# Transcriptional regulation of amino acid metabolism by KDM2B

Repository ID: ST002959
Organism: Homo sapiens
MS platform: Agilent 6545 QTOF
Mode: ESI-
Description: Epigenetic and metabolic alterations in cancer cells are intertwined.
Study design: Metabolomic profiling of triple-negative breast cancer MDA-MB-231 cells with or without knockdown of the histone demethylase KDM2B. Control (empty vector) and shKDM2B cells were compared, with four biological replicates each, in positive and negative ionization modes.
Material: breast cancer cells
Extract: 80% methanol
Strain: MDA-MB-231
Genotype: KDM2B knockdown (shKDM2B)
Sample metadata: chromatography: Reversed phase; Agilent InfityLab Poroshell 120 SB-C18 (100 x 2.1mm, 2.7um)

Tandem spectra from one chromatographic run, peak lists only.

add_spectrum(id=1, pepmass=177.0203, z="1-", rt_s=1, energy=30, peakList=[(78.9574,4.8),(100.0077,11.5),(101.0035,100.0),(131.0153,5.8),(133.0293,10.7),(141.8672,4.6),(146.0258,26.8),(174.0090,2.8),(175.0039,17.2),(177.0195,9.3)])

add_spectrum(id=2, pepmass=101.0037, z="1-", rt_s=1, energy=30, peakList=[(54.4125,9.8),(71.1276,8.7),(71.2455,24.6),(77.3770,10.4),(79.0286,10.4),(97.5871,10.0),(101.0036,100.0)])

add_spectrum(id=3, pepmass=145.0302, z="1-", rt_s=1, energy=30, peakList=[(87.0244,23.8),(101.0036,21.1),(125.0189,8.3),(138.9822,9.2),(145.0299,100.0)])

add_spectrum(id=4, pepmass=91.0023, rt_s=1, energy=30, peakList=[(59.6029,56.1),(64.1911,56.9),(71.8506,100.0),(75.4891,55.7),(78.5042,49.0)])

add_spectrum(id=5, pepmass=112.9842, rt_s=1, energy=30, peakList=[(68.9942,100.0),(112.9849,5.7)])

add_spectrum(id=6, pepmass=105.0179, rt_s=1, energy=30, peakList=[(59.0124,15.7),(72.9917,45.7),(75.0074,15.2),(80.0642,4.6),(105.0179,100.0)])

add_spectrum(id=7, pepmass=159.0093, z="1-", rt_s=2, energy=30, peakList=[(51.0465,1.2),(97.0644,2.3),(97.9273,1.3),(100.0071,7.0),(101.0036,17.1),(114.9874,1.8),(116.0307,1.4),(125.0003,1.3),(130.9824,5.4),(159.0102,100.0)])

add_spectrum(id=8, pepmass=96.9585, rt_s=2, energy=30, peakList=[(59.9030,0.8),(78.9574,29.3),(79.9557,4.9),(96.9584,100.0)])

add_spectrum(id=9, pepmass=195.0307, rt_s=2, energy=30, peakList=[(61.0087,3.8),(75.0074,2.1),(89.0033,8.6),(116.9993,3.7),(130.9909,5.1),(158.8468,3.3),(160.8402,100.0),(190.9990,2.6),(193.0153,4.4),(195.0301,3.2)])

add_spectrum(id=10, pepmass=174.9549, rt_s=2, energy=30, peakList=[(72.9917,12.9),(75.0074,6.2),(100.0071,19.5),(101.0037,38.4),(118.9647,7.9),(130.0180,2.1),(131.0137,5.6),(145.0287,16.5),(146.0261,26.2),(146.9594,100.0)])

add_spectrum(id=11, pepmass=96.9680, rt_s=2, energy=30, peakList=[(71.3180,6.1),(78.9574,100.0),(79.9557,13.1)])

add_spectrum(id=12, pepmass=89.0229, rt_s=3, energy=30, peakList=[(59.0124,18.8),(60.9915,25.9),(72.9916,15.2),(89.0232,100.0)])

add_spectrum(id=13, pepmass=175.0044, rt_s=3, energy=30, peakList=[(72.9917,11.8),(75.0074,4.8),(100.0068,24.9),(101.0036,36.5),(117.0341,3.3),(118.9647,7.1),(131.0137,7.8),(145.0284,21.2),(146.0259,36.9),(146.9593,100.0)])

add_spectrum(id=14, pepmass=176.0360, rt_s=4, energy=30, peakList=[(78.9574,5.3),(100.0077,24.2),(101.0036,100.0),(131.0154,7.9),(133.0294,9.2),(145.0284,7.1),(146.0258,63.1),(146.9606,12.5),(174.0090,5.0),(176.0350,8.3)])

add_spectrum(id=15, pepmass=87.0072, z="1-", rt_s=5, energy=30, peakList=[(53.9942,29.3),(58.5126,29.8),(81.1113,28.5),(87.0074,100.0)])

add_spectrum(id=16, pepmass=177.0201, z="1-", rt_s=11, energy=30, peakList=[(78.9574,8.7),(100.0076,12.8),(101.0036,100.0),(113.0008,3.7),(131.0151,6.3),(133.0294,15.2),(141.8672,5.9),(146.0258,43.2),(175.0040,19.7),(177.0193,9.0)])

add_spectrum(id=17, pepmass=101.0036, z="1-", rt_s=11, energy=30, peakList=[(59.3501,8.4),(60.1474,7.9),(60.7716,9.6),(72.5037,13.3),(79.8276,9.5),(101.0035,100.0)])

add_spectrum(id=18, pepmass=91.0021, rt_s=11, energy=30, peakList=[(72.9916,100.0),(75.9434,70.1),(79.0686,69.5),(84.4664,74.9)])

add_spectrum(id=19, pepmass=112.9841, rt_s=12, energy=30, peakList=[(68.9942,100.0),(112.9847,5.6)])

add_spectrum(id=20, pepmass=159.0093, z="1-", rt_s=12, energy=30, peakList=[(55.9024,1.1),(72.9916,1.2),(97.0644,1.4),(100.0077,4.8),(101.0037,16.8),(115.0190,1.5),(130.9824,4.1),(159.0102,100.0)])

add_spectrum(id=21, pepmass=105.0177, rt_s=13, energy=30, peakList=[(59.0124,14.7),(72.9917,53.9),(75.0076,17.6),(94.9964,3.6),(105.0179,100.0)])

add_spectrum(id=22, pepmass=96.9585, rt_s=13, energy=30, peakList=[(63.9591,0.7),(78.9574,28.2),(79.9558,3.3),(96.9584,100.0)])

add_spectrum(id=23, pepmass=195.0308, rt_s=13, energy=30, peakList=[(130.9910,2.9),(160.8403,100.0)])

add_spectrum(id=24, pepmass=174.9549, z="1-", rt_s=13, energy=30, peakList=[(72.9916,27.6),(75.0074,10.0),(100.0077,27.3),(101.0035,52.7),(118.9647,10.9),(130.0180,4.3),(131.0137,11.3),(145.0286,26.4),(146.0259,48.3),(146.9592,100.0)])

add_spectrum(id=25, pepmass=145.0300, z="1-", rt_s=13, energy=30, peakList=[(52.7502,10.7),(56.8340,9.4),(65.1466,8.6),(87.0244,22.2),(95.7438,10.1),(101.0036,26.3),(145.0296,100.0)])

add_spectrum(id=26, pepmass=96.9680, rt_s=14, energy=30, peakList=[(54.0341,2.6),(78.9574,100.0),(79.9557,14.6)])

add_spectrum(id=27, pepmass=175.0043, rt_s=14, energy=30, peakList=[(72.9917,21.5),(75.0068,5.8),(100.0078,27.0),(101.0037,46.0),(118.9647,6.0),(131.0137,6.8),(132.0338,4.6),(145.0287,23.3),(146.0259,51.9),(146.9593,100.0)])

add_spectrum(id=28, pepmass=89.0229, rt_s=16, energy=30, peakList=[(59.0124,15.1),(60.9915,12.6),(74.0155,9.1),(89.0234,100.0)])

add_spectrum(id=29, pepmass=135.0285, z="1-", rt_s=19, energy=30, peakList=[(64.0426,38.5),(75.0074,100.0),(119.0731,42.6)])

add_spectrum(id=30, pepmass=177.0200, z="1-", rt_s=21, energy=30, peakList=[(78.9574,6.4),(92.9938,4.4),(100.0076,11.9),(101.0036,100.0),(131.0151,6.1),(133.0294,16.9),(141.8672,6.8),(146.0257,40.9),(175.0040,17.5),(177.0192,10.7)])

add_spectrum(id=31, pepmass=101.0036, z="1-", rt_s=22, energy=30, peakList=[(56.9072,8.7),(57.0329,9.9),(71.4743,9.6),(84.7958,8.4),(97.5515,8.8),(101.0037,100.0)])

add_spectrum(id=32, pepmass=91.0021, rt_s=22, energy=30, peakList=[(57.0504,66.9),(72.9916,100.0),(77.0784,64.6),(89.1237,74.1)])

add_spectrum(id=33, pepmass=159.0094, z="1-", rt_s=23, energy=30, peakList=[(62.0594,1.0),(97.0644,1.6),(100.0071,5.8),(101.0035,17.5),(102.9878,1.5),(115.0202,1.4),(124.9778,1.1),(130.9822,5.3),(135.8803,1.0),(159.0102,100.0)])

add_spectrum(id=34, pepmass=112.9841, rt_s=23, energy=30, peakList=[(68.9943,100.0),(71.3552,3.1),(112.9837,5.2)])

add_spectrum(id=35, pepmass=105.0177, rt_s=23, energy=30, peakList=[(59.0125,17.5),(63.9503,2.4),(72.9916,61.6),(75.0076,14.6),(105.0178,100.0)])

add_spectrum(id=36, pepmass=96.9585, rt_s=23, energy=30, peakList=[(78.9574,26.8),(79.9556,5.4),(96.9584,100.0)])

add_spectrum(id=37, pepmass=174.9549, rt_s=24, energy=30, peakList=[(72.9917,22.0),(75.0074,7.7),(100.0078,20.1),(101.0036,45.9),(117.0353,2.6),(118.9647,6.0),(131.0151,5.5),(145.0285,19.6),(146.0258,35.2),(146.9593,100.0)])

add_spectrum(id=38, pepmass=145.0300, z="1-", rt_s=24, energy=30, peakList=[(60.9540,9.0),(72.9266,9.1),(87.0244,18.1),(100.0077,8.6),(101.0036,28.0),(106.9552,9.0),(145.0299,100.0)])

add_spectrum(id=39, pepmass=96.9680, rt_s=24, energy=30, peakList=[(78.9574,100.0),(79.9557,13.4)])

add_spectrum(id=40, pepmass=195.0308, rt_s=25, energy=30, peakList=[(89.0033,2.4),(130.9913,3.8),(158.8452,2.7),(160.8402,100.0)])

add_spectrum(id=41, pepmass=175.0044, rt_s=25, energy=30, peakList=[(72.9917,22.2),(75.0073,10.8),(100.0078,27.9),(101.0036,44.1),(118.9648,9.1),(131.0137,7.0),(132.0338,4.1),(145.0283,20.5),(146.0259,38.9),(146.9593,100.0)])

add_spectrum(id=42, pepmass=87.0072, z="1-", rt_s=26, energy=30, peakList=[(64.4662,29.2),(71.4857,31.3),(79.6803,31.8),(87.0074,100.0)])

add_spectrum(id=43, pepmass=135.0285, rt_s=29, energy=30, peakList=[(75.0074,95.0),(126.9788,48.7),(135.0280,100.0)])

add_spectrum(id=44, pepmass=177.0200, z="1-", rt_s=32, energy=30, peakList=[(78.9574,8.4),(92.9938,4.1),(100.0078,9.7),(101.0036,100.0),(131.0142,6.7),(133.0292,17.7),(141.8666,6.9),(146.0257,38.6),(175.0038,15.6),(177.0194,9.7)])

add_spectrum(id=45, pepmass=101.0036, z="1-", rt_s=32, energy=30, peakList=[(57.0329,8.4),(58.0215,7.7),(96.0761,7.9),(101.0036,100.0)])

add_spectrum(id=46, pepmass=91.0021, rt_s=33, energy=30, peakList=[(52.1910,35.5),(71.3289,100.0)])

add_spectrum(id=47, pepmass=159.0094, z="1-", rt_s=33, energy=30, peakList=[(71.9413,1.6),(97.0635,1.1),(100.0077,5.6),(101.0036,14.8),(102.9868,1.2),(114.9874,1.0),(130.9822,4.5),(131.9834,0.9),(132.1734,1.0),(159.0102,100.0)])

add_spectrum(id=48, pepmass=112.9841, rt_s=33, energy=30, peakList=[(68.9943,100.0),(112.9837,4.3)])

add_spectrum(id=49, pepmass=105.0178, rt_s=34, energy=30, peakList=[(59.0124,14.6),(72.9916,49.7),(75.0072,11.9),(105.0178,100.0)])

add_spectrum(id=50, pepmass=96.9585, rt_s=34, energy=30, peakList=[(62.8936,0.6),(71.0838,0.7),(78.9574,26.9),(79.9557,3.3),(96.9584,100.0)])

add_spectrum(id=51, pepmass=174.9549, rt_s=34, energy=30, peakList=[(72.9917,16.8),(75.0074,7.4),(100.0078,17.8),(101.0037,35.5),(117.0353,5.4),(118.9648,8.7),(131.0137,6.3),(145.0287,16.4),(146.0260,26.8),(146.9594,100.0)])

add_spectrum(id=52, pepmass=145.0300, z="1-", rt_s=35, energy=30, peakList=[(59.9717,7.2),(87.0244,18.8),(98.0027,8.0),(101.0036,18.6),(145.0296,100.0)])

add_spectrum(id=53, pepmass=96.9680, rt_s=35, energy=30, peakList=[(72.9266,2.8),(78.9574,100.0),(79.9556,19.1)])

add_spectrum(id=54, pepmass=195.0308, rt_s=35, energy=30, peakList=[(89.0034,2.7),(130.9908,3.8),(160.8402,100.0)])

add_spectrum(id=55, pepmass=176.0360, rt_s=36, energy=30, peakList=[(72.9915,9.5),(78.9574,6.3),(100.0075,25.4),(101.0035,100.0),(131.0151,5.7),(133.0306,15.3),(145.0301,5.6),(146.0256,71.2),(146.9609,16.2),(176.0361,11.8)])

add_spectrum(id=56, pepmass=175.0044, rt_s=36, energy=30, peakList=[(72.9917,21.3),(75.0074,7.2),(100.0070,20.1),(101.0037,37.6),(118.9647,6.0),(131.0137,4.4),(132.0338,4.1),(145.0287,19.6),(146.0259,33.8),(146.9594,100.0)])

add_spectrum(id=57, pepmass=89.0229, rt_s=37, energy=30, peakList=[(59.0124,12.5),(60.9920,23.4),(72.9916,11.0),(89.0231,100.0)])

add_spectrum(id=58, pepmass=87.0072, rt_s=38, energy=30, peakList=[(61.2576,32.6),(65.8332,32.0),(71.9292,32.3),(87.0074,100.0)])

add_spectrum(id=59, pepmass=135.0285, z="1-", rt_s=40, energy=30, peakList=[(73.0117,34.1),(75.0074,100.0),(135.0280,50.4)])

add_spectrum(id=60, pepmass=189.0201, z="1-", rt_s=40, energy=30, peakList=[(75.0074,4.3),(101.0036,36.3),(114.9056,4.1),(116.9213,7.1),(132.9160,12.1),(143.0153,5.0),(145.0152,10.0),(146.0107,26.9),(160.9119,11.3),(189.0215,100.0)])

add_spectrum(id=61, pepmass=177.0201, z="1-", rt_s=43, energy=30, peakList=[(78.9574,7.0),(92.9938,3.9),(100.0076,12.5),(101.0035,100.0),(131.0151,7.2),(133.0306,18.4),(141.8670,7.0),(146.0257,40.9),(175.0041,15.1),(177.0191,7.3)])

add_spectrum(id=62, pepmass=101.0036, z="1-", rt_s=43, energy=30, peakList=[(55.7240,8.1),(72.5002,9.8),(75.1530,7.7),(90.3884,7.3),(101.0035,100.0)])

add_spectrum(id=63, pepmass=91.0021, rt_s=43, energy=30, peakList=[(50.1373,34.8),(71.3283,100.0),(72.8912,44.4),(72.9916,50.0),(74.3537,39.8),(77.1812,38.5),(85.9911,37.7),(86.7271,33.0)])

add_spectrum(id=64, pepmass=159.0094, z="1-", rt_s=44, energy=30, peakList=[(71.9408,1.6),(80.0513,0.9),(86.9928,1.0),(97.0644,2.0),(100.0069,5.5),(101.0036,15.7),(102.9868,1.1),(116.0022,0.9),(130.9822,5.0),(159.0102,100.0)])

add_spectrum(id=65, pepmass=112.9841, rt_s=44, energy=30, peakList=[(68.9942,100.0),(112.9848,4.5)])

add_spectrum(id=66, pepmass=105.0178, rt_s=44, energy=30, peakList=[(59.0126,13.9),(66.9798,2.1),(72.9917,57.7),(75.0074,11.1),(105.0178,100.0)])

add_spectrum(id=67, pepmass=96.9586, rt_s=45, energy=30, peakList=[(71.6569,1.3),(78.9574,30.0),(79.9557,4.8),(96.9584,100.0)])

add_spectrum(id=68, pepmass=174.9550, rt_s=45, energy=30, peakList=[(72.9917,20.6),(75.0073,8.1),(100.0078,21.3),(101.0036,43.4),(118.9647,7.8),(131.0151,6.8),(132.0338,3.7),(145.0284,17.0),(146.0259,29.5),(146.9593,100.0)])

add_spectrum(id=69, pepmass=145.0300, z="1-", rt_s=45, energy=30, peakList=[(53.8976,5.5),(87.0244,13.0),(101.0036,14.2),(133.1153,6.2),(145.0300,100.0)])

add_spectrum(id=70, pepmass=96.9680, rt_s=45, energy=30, peakList=[(72.9278,2.2),(78.9574,100.0),(79.9557,13.5)])

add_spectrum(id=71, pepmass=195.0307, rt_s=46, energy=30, peakList=[(89.0033,2.6),(130.9906,3.6),(158.8449,2.6),(160.8403,100.0)])

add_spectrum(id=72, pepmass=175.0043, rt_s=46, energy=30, peakList=[(72.9917,17.2),(75.0074,5.2),(100.0070,15.9),(101.0037,35.1),(118.9648,7.5),(131.0137,4.9),(132.0338,2.9),(145.0286,14.0),(146.0260,30.0),(146.9594,100.0)])

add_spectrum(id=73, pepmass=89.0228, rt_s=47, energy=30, peakList=[(59.0120,18.8),(60.9915,34.5),(72.9916,13.5),(83.0258,13.8),(89.0233,100.0)])

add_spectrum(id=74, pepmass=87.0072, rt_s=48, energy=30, peakList=[(62.0033,40.0),(63.1084,45.1),(81.4380,42.7),(87.0074,100.0)])

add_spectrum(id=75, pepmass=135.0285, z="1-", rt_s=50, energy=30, peakList=[(66.9991,36.0),(75.0074,76.5),(135.0280,100.0)])

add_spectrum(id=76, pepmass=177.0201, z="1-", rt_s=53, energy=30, peakList=[(78.9573,6.9),(100.0077,10.3),(101.0036,100.0),(113.0008,2.2),(131.0136,6.1),(133.0294,14.4),(141.8672,4.6),(146.0259,35.9),(175.0042,19.0),(177.0194,6.5)])

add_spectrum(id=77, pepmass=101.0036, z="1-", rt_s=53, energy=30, peakList=[(55.9512,7.4),(78.8776,6.7),(101.0037,100.0)])

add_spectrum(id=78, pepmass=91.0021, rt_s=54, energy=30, peakList=[(50.3352,52.3),(52.6261,55.9),(71.3283,100.0),(72.9916,93.8)])

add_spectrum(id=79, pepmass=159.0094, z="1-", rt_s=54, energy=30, peakList=[(58.9789,0.9),(83.0064,0.8),(86.9928,1.2),(97.0644,1.4),(100.0077,3.8),(101.0036,18.1),(114.9874,1.8),(130.9823,5.0),(144.8183,0.9),(159.0102,100.0)])

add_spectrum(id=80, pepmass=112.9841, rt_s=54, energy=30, peakList=[(68.9943,100.0),(112.9837,4.1)])

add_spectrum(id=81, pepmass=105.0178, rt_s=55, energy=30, peakList=[(59.0125,16.0),(72.9916,54.4),(75.0075,12.5),(105.0178,100.0)])

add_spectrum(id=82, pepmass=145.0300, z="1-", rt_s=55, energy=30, peakList=[(77.9875,6.3),(87.0244,18.7),(100.0077,7.5),(101.0036,23.8),(145.0299,100.0)])

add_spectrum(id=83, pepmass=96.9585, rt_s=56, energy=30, peakList=[(78.9574,27.6),(79.9557,3.7),(96.9584,100.0)])

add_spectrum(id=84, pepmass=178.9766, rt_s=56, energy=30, peakList=[(58.9932,10.5),(90.9962,15.9),(97.0689,2.1),(101.0036,2.0),(134.9864,100.0),(150.9524,4.1),(178.9770,26.4)])

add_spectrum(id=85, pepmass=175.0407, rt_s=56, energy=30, peakList=[(72.9914,3.1),(75.0074,2.5),(100.0076,11.4),(101.0034,19.8),(118.9646,9.6),(131.0137,2.5),(145.0285,6.5),(146.0259,18.4),(146.9592,100.0),(175.0412,43.0)])

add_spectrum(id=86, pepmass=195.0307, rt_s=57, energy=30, peakList=[(61.0087,36.0),(75.0074,25.9),(89.0040,80.1),(116.9993,30.6),(130.9905,74.8),(148.9838,100.0),(160.8419,96.0),(176.9770,27.1),(190.9990,23.9),(193.0153,33.4)])

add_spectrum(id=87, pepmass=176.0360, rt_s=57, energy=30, peakList=[(61.9866,10.9),(100.0078,26.4),(101.0036,100.0),(118.9650,12.2),(131.0154,8.0),(146.0258,63.8),(146.9593,85.0),(147.9631,11.5),(174.0090,7.0),(176.0349,13.2)])

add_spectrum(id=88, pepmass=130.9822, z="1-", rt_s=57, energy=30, peakList=[(50.9336,81.6),(51.0385,100.0),(77.0341,84.1),(86.0123,85.7),(120.0702,91.9)])

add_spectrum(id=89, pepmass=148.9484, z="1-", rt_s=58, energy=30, peakList=[(67.0386,8.7),(104.9589,47.2),(117.0750,9.1),(120.9536,100.0)])

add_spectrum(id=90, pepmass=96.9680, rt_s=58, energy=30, peakList=[(64.0120,3.0),(78.9574,100.0),(79.9556,12.0),(85.9616,2.7)])

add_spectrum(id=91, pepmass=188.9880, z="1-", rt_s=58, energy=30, peakList=[(100.9131,3.2),(114.9875,25.5),(115.9880,2.5),(142.9828,100.0),(143.9837,10.2)])

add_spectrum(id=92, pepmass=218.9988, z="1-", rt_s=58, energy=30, peakList=[(69.9998,7.9),(112.9837,3.2),(114.9876,9.9),(142.9828,41.8),(143.9838,5.4),(150.9453,2.4),(170.9771,11.6),(172.9925,100.0),(173.9935,10.0),(191.0040,3.4)])

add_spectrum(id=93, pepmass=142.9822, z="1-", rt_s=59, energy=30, peakList=[(50.9584,7.0),(70.9312,26.1),(114.9872,100.0),(115.9892,19.9),(142.9829,17.7)])

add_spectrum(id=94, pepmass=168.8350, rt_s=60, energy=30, peakList=[(69.9465,4.7),(114.0817,1.2),(140.9247,2.8),(168.8346,100.0)])

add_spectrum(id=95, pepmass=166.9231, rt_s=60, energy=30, peakList=[(56.0135,3.4),(63.9474,3.4),(66.9076,3.3),(68.9937,4.0),(93.0193,3.6),(112.0857,3.6),(138.9278,100.0),(142.0260,3.6),(166.9241,12.3)])

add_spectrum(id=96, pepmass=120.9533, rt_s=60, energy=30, peakList=[(50.1167,41.9),(53.0340,42.7),(70.6104,100.0),(105.9168,48.9)])

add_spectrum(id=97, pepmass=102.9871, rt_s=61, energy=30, peakList=[(64.9153,59.5),(74.9926,100.0),(82.9856,57.9)])

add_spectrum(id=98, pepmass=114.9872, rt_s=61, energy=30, peakList=[(71.0049,23.1),(86.9918,57.7),(102.9870,100.0),(103.9884,14.4)])

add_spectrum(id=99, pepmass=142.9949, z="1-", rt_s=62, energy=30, peakList=[(69.9804,24.5),(75.0074,100.0),(114.9874,8.8),(129.0838,4.5)])

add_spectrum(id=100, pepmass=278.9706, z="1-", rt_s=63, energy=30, peakList=[(75.0074,100.0),(112.9846,6.7),(142.9958,51.8)])
